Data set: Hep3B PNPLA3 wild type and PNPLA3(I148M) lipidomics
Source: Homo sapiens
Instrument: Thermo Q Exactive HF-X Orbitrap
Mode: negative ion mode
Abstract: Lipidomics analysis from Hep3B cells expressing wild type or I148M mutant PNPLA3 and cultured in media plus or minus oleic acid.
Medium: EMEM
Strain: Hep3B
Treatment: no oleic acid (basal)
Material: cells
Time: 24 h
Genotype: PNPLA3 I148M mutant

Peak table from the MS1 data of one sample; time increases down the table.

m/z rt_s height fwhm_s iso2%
330.0360 1267 4.5e4 19 -
248.8892 1268 2.2e5 8 -
248.9797 1268 9.9e4 9 -
932.8644 1268 9.8e4 4 -
348.9539 1268 9.8e4 24 -
248.9841 1268 8.2e4 5 -
957.8128 1269 1.8e5 5 31
249.0282 1269 1.1e5 6 -
921.7689 1270 5.3e4 4 -
960.8936 1270 4.9e4 11 -
387.1024 1270 4.9e4 17 -
356.1439 1271 4.2e4 19 -
404.9291 1273 9.0e4 14 -
225.0072 1274 8.0e4 9 -
215.0046 1275 4.4e4 13 -
879.7663 1276 1.5e5 4 -
429.1506 1276 6.8e4 11 -
248.8852 1276 1.5e5 10 -
371.9009 1276 5.3e4 7 -
446.9058 1278 1.5e5 12 -
332.9220 1278 1.3e5 11 -
468.8965 1278 1.3e5 47 -
306.9190 1279 2.1e5 8 -
374.9066 1279 1.6e5 28 -
556.8808 1279 4.8e4 14 -
532.9425 1279 4.8e4 28 -
394.8922 1279 4.0e4 6 -
588.8977 1280 2.0e5 26 -
442.8939 1280 1.2e5 27 -
510.8817 1280 9.0e4 17 -
650.8680 1280 4.1e4 8 -
514.8931 1281 1.1e5 28 -
604.8716 1281 6.0e4 26 -
664.6700 1281 5.2e4 54 -
526.8551 1281 4.0e4 5 -
249.0285 1282 1.0e5 10 -
606.9473 1282 7.6e4 27 -
280.8983 1282 6.0e4 27 -
640.9116 1282 4.8e4 13 -
295.9515 1282 3.9e4 28 -
296.8930 1283 8.4e4 27 -
646.8568 1283 4.7e4 14 -
578.8690 1284 6.9e4 17 -
572.9245 1284 6.6e4 15 -
297.0591 1284 4.2e4 23 -
202.9391 1284 7.4e4 30 -
640.5952 1284 6.4e4 25 -
582.8806 1284 6.2e4 16 -
715.6135 1284 6.0e4 13 -
751.7169 1284 4.1e4 30 -
762.6014 1285 1.0e5 14 -
584.5332 1285 1.0e5 28 -
793.6294 1285 9.9e4 10 -
724.8732 1285 5.9e4 14 -
546.9266 1285 4.7e4 21 -
657.4743 1285 3.8e4 24 -
735.5819 1286 1.8e5 15 42
859.5880 1286 1.3e5 9 -
674.9346 1286 6.0e4 14 -
719.5865 1286 5.8e4 20 -
714.8444 1286 4.6e4 13 -
813.5979 1287 2.8e5 12 18
656.8852 1287 2.0e5 13 -
612.5642 1287 7.4e4 28 -
797.6028 1288 1.5e5 12 25
667.6238 1288 7.3e4 26 -
273.9805 1288 6.0e4 23 -
672.8596 1288 5.1e4 14 -
843.5929 1288 5.0e4 7 -
294.9501 1290 3.3e5 26 -
203.9285 1290 5.3e4 12 -
364.8793 1290 4.2e4 16 -
960.8967 1292 6.3e4 4 -
985.8446 1293 5.6e4 4 -
464.9549 1293 4.3e4 20 -
359.0708 1294 7.1e4 16 -
734.7483 1294 4.2e4 17 -
959.8282 1294 8.3e4 5 -
373.0498 1294 5.3e4 11 -
248.9360 1295 9.5e4 8 -
248.9482 1296 1.9e5 13 -
248.9405 1296 8.7e4 13 -
247.8123 1296 4.9e4 9 -
297.1621 1296 4.4e4 26 -
300.9204 1296 4.3e4 8 -
500.4387 1297 1.1e5 30 -
333.9379 1297 7.9e4 29 -
248.9278 1297 6.5e4 12 -
444.8913 1297 4.8e4 11 -
266.9322 1297 4.5e4 13 -
271.2281 1297 4.2e4 71 -
248.9751 1298 1.8e5 12 -
400.9092 1298 1.5e5 16 -
569.5143 1298 7.2e4 24 -
248.9844 1298 7.2e4 11 -
392.9561 1298 4.5e4 18 -
352.9878 1298 3.9e4 9 -
504.9364 1299 3.4e5 10 -
274.9766 1299 2.4e5 24 -
286.0268 1299 2.2e5 29 -
536.8840 1299 2.2e5 26 -
249.0299 1299 1.7e5 12 -
556.5017 1299 1.4e5 24 -
250.1083 1299 1.0e5 10 -
214.4876 1299 8.3e4 12 -
430.0690 1299 7.9e4 29 -
367.9605 1299 7.1e4 8 -
248.9320 1299 6.7e4 13 -
401.9255 1299 6.4e4 27 -
457.3882 1299 6.3e4 15 -
723.6861 1299 4.6e4 7 -
240.9284 1299 4.4e4 16 -
272.0194 1299 4.0e4 10 -
499.4356 1300 2.6e5 29 -
695.6550 1300 8.7e4 12 -
410.9512 1300 7.3e4 10 -
407.1687 1300 6.1e4 22 -
1554.2222 1300 3.9e4 5 -
376.9035 1301 5.7e4 14 -
674.9337 1301 4.9e4 4 -
312.8881 1301 4.7e4 24 -
239.1289 1301 4.0e4 29 -
308.9160 1301 7.1e4 17 -
453.9260 1301 5.2e4 18 -
265.9506 1302 5.8e4 19 -
322.8930 1302 4.7e4 16 -
439.8883 1302 4.6e4 15 -
907.7979 1303 1.3e5 4 -
933.8128 1304 3.9e4 9 -
999.8602 1305 4.2e4 5 -
362.9409 1306 7.6e4 32 -
404.9295 1306 6.3e4 8 -
973.8441 1308 7.1e4 7 -
677.6818 1309 1.2e5 46 -
747.7599 1309 7.6e4 11 -
947.8281 1309 4.6e4 5 -
555.4803 1309 3.9e4 7 -
484.9999 1310 1.7e5 21 42
241.9961 1310 1.4e5 8 -
705.7133 1310 1.2e5 14 -
733.7444 1310 1.1e5 10 -
691.6974 1310 1.0e5 16 -
297.1528 1310 7.6e4 228 -
531.4084 1310 6.0e4 20 -
615.5022 1310 4.7e4 17 -
567.5367 1310 4.5e4 17 -
300.9021 1310 3.9e4 17 -
559.4398 1310 8.0e4 10 -
521.9130 1310 6.4e4 4 -
242.9946 1310 4.6e4 8 -
498.1534 1311 7.4e4 11 -
775.7908 1311 5.2e4 34 -
587.4717 1311 4.8e4 35 -
817.8382 1311 4.0e4 19 -
719.7290 1312 7.9e4 15 -
317.9512 1312 7.2e4 21 -
426.4035 1312 6.8e4 21 -
706.7168 1312 5.9e4 19 -
1097.9192 1312 5.2e4 10 -
622.6225 1312 4.6e4 42 -
1123.9364 1312 4.3e4 31 -
396.9675 1312 4.0e4 21 -
566.5598 1313 7.4e4 16 -
773.6422 1313 6.0e4 13 -
552.5444 1313 5.6e4 17 -
594.5915 1313 5.0e4 61 -
334.9972 1314 2.1e5 35 -
267.0099 1314 1.8e5 40 -
1013.8762 1314 1.3e5 5 -
539.5048 1314 6.5e4 14 -
218.8776 1315 6.7e4 18 -
250.9643 1317 2.4e5 16 -
536.8838 1317 2.3e5 39 -
248.9798 1317 8.6e4 12 -
248.9690 1317 8.5e4 14 -
247.8194 1317 7.5e4 6 -
248.9884 1317 6.4e4 7 -
373.0498 1317 4.3e4 21 -
402.9846 1318 1.8e5 54 -
407.1687 1318 5.4e4 40 -
392.9561 1318 4.7e4 18 -
248.9940 1318 4.7e4 11 -
204.9699 1319 1.3e5 15 -
469.9131 1319 6.7e4 14 -
430.9277 1319 4.6e4 21 -
286.0268 1319 1.7e5 16 -
229.9055 1319 6.3e4 49 -
245.9835 1320 4.1e4 12 -
374.9066 1321 1.5e5 22 -
367.9607 1321 6.4e4 14 -
504.9364 1322 3.1e5 28 -
248.9482 1322 1.7e5 13 -
248.8921 1322 1.1e5 10 -
668.6263 1323 6.1e4 11 -
410.9514 1324 7.2e4 21 -
249.0352 1325 8.6e4 8 -
751.7162 1325 4.7e4 28 -
482.3357 1325 4.3e4 63 -
1007.8977 1326 3.9e4 20 -
273.9805 1327 6.2e4 44 -
248.9846 1328 4.8e4 6 -
797.6028 1332 3.2e5 10 16
859.5877 1332 1.6e5 13 21
793.6294 1332 1.4e5 13 -
839.6186 1332 4.9e4 15 -
769.5705 1332 4.9e4 12 -
1096.8558 1332 4.3e4 13 -
843.5930 1333 6.9e4 11 -
777.6341 1333 4.7e4 18 -
649.5102 1333 4.2e4 18 -
714.8439 1334 4.8e4 32 -
241.9960 1336 1.0e5 5 -
761.7758 1336 7.3e4 14 -
250.1088 1336 7.2e4 15 -
242.9946 1336 4.6e4 5 -
664.6695 1336 4.2e4 10 -
296.8930 1336 9.3e4 20 -
333.9380 1336 8.2e4 22 -
244.9005 1337 1.8e5 225 -
376.9037 1337 5.8e4 6 -
436.9493 1338 1.1e5 80 -
248.8849 1339 1.1e5 11 -
248.8909 1340 1.1e5 20 -
249.0361 1340 1.0e5 10 -
640.9117 1340 4.8e4 38 -
352.9880 1340 4.1e4 35 -
274.9767 1341 2.2e5 69 -
401.9254 1341 7.1e4 19 -
248.9405 1341 5.7e4 18 -
742.9224 1341 4.6e4 69 -
546.9264 1341 4.5e4 36 -
248.9929 1341 4.0e4 17 -
625.5776 1341 3.9e4 21 -
214.4888 1342 7.5e4 21 -
572.9243 1342 7.4e4 44 -
348.9540 1342 6.7e4 36 -
528.9307 1342 5.5e4 17 -
231.9852 1342 5.0e4 13 -
596.9184 1342 4.3e4 21 -
248.9761 1343 8.6e4 19 -
430.0690 1343 7.6e4 19 -
280.8984 1343 7.4e4 15 -
444.8910 1343 4.8e4 19 -
458.8676 1343 4.0e4 14 -
442.8938 1344 1.2e5 20 -
435.8938 1344 7.6e4 17 -
240.9284 1344 4.1e4 15 -
624.8679 1344 3.9e4 21 -
470.9719 1344 1.5e5 18 -
538.9595 1344 1.4e5 41 -
510.8811 1344 1.2e5 20 -
606.9472 1344 9.6e4 42 -
604.8717 1344 7.9e4 61 -
582.8803 1344 6.5e4 23 -
295.9511 1344 5.7e4 20 -
578.8689 1345 9.0e4 35 -
646.8566 1345 6.6e4 38 -
418.9587 1345 4.8e4 6 -
460.9433 1345 4.6e4 23 -
312.8879 1345 4.5e4 15 -
512.8785 1345 4.2e4 41 -
526.8550 1345 4.0e4 22 -
248.9885 1346 5.4e4 20 -
364.8793 1346 5.3e4 38 -
674.9345 1348 8.6e4 39 -
249.0290 1348 8.5e4 12 -
473.2825 1348 5.3e4 73 -
657.8884 1348 4.3e4 14 -
248.9723 1362 2.6e5 5 -
248.9723 1367 3.1e5 25 -
248.8916 1367 7.0e4 6 -
398.3722 1367 5.4e4 11 -
249.0312 1368 9.3e4 15 -
214.4882 1368 6.8e4 16 -
250.1090 1368 6.1e4 15 -
285.2071 1368 4.4e4 14 -
248.9406 1368 4.0e4 15 -
248.8859 1374 7.0e4 13 -
481.3324 1377 9.2e4 111 -
249.0347 1380 5.9e4 12 -
781.6073 1381 3.8e4 30 -
861.5922 1386 7.9e4 21 -
721.5857 1386 4.4e4 36 -
845.5978 1388 4.2e4 25 -
625.5776 1388 4.2e4 23 -
812.5853 1389 4.7e4 22 -
843.5924 1390 1.5e5 22 -
248.9723 1391 2.5e5 6 -
770.5740 1393 5.7e4 19 -
723.6857 1393 6.3e4 53 -
713.5377 1393 4.7e4 22 -
844.5956 1394 1.0e5 21 -
313.2383 1396 5.3e4 5 -
778.6376 1397 4.6e4 19 -
529.4715 1397 3.9e4 28 -
615.5030 1398 4.4e4 35 -
499.4180 1398 4.1e4 122 -
1028.8693 1399 2.4e5 193 -
582.5304 1399 7.8e4 104 -
214.4921 1399 7.8e4 18 -
635.6348 1400 7.5e4 16 -
467.4468 1401 3.6e5 122 -
537.5252 1401 2.2e5 40 -
565.5564 1401 1.5e5 32 -
579.5723 1401 1.1e5 32 -
455.4106 1401 1.0e5 33 -
607.6036 1401 9.9e4 11 -
649.6505 1401 8.5e4 9 -
511.4733 1401 8.3e4 11 -
646.8564 1401 8.1e4 8 -
539.5046 1401 8.0e4 8 -
541.4641 1401 7.1e4 8 -
296.8928 1401 6.4e4 10 -
622.6227 1401 4.8e4 10 -
523.5096 1402 2.1e5 29 -
241.9960 1402 1.8e5 7 -
551.5409 1402 1.6e5 27 -
411.3843 1402 1.6e5 94 -
248.8899 1402 8.1e4 17 -
242.9945 1402 7.1e4 6 -
728.6031 1402 6.5e4 42 -
587.4713 1402 5.9e4 19 -
513.4335 1402 5.8e4 18 -
789.8071 1402 5.2e4 9 -
376.9036 1402 5.0e4 8 -
471.3869 1402 4.6e4 27 -
817.8379 1402 4.5e4 10 -
465.4313 1402 4.5e4 23 -
803.8235 1402 4.5e4 7 -
484.4455 1402 4.4e4 51 -
248.9406 1402 4.2e4 11 -
497.4581 1402 3.9e4 52 -
453.4313 1403 3.4e5 147 -
509.4938 1403 3.4e5 28 9
495.4783 1403 2.8e5 140 -
425.4000 1403 2.5e5 120 -
397.3686 1403 2.0e5 78 -
713.6203 1403 1.9e5 149 -
609.5582 1403 1.6e5 192 -
710.6497 1403 1.3e5 151 -
593.5878 1403 1.3e5 28 -
498.1533 1403 7.4e4 8 -
486.9968 1403 6.9e4 10 -
525.4706 1403 5.8e4 110 -
775.7912 1403 4.4e4 28 -
719.7289 1403 4.0e4 11 -
810.9100 1403 4.0e4 30 -
439.4155 1404 3.1e5 197 -
249.0343 1404 7.1e4 18 -
469.4260 1404 4.8e4 49 -
727.6001 1405 1.2e5 139 -
514.4543 1405 5.2e4 42 -
1013.8780 1405 4.0e4 7 -
581.5275 1406 1.6e5 157 -
553.5021 1407 3.8e4 104 -
795.5878 1414 5.4e4 41 -
681.6159 1416 5.5e4 16 -
637.5902 1416 5.1e4 110 -
610.5614 1419 7.7e4 99 -
761.6043 1420 5.7e4 84 -
249.0300 1420 4.4e4 28 -
816.6076 1422 4.2e4 32 -
649.5119 1423 5.9e4 97 -
781.6078 1426 6.2e4 42 -
557.5027 1426 4.2e4 83 -
214.4883 1427 6.5e4 9 -
715.6130 1429 9.9e4 95 -
741.5692 1429 5.4e4 95 -
462.3225 1430 7.3e4 126 -
621.4751 1433 5.4e4 34 -
742.6323 1434 5.1e4 39 -
1141.8431 1434 4.0e4 32 -
736.5852 1435 1.5e5 159 -
542.4864 1436 4.6e4 163 -
841.6276 1436 3.9e4 36 -
471.4040 1438 6.9e4 106 -
716.6161 1438 4.7e4 104 -
774.6442 1438 4.3e4 77 -
702.5874 1439 1.6e5 149 -
584.5338 1439 1.3e5 154 -
500.4387 1439 1.3e5 180 -
779.7481 1439 3.9e4 43 -
685.5884 1440 6.4e4 80 -
529.4714 1440 4.7e4 30 -
726.6450 1441 3.2e5 192 -
1027.8661 1441 3.1e5 195 -
731.6223 1441 2.6e5 155 -
744.5988 1441 1.0e5 141 -
709.6464 1442 2.8e5 156 -
214.4922 1442 8.7e4 15 -
248.9450 1442 8.1e4 57 -
250.1092 1442 4.3e4 14 -
499.4355 1442 3.5e5 185 -
701.5841 1442 3.2e5 148 -
751.7168 1442 5.4e4 89 -
297.0590 1442 4.9e4 18 -
569.4946 1442 4.4e4 38 -
650.6538 1442 4.0e4 20 -
483.4418 1443 1.1e5 60 -
732.6250 1443 6.9e4 34 -
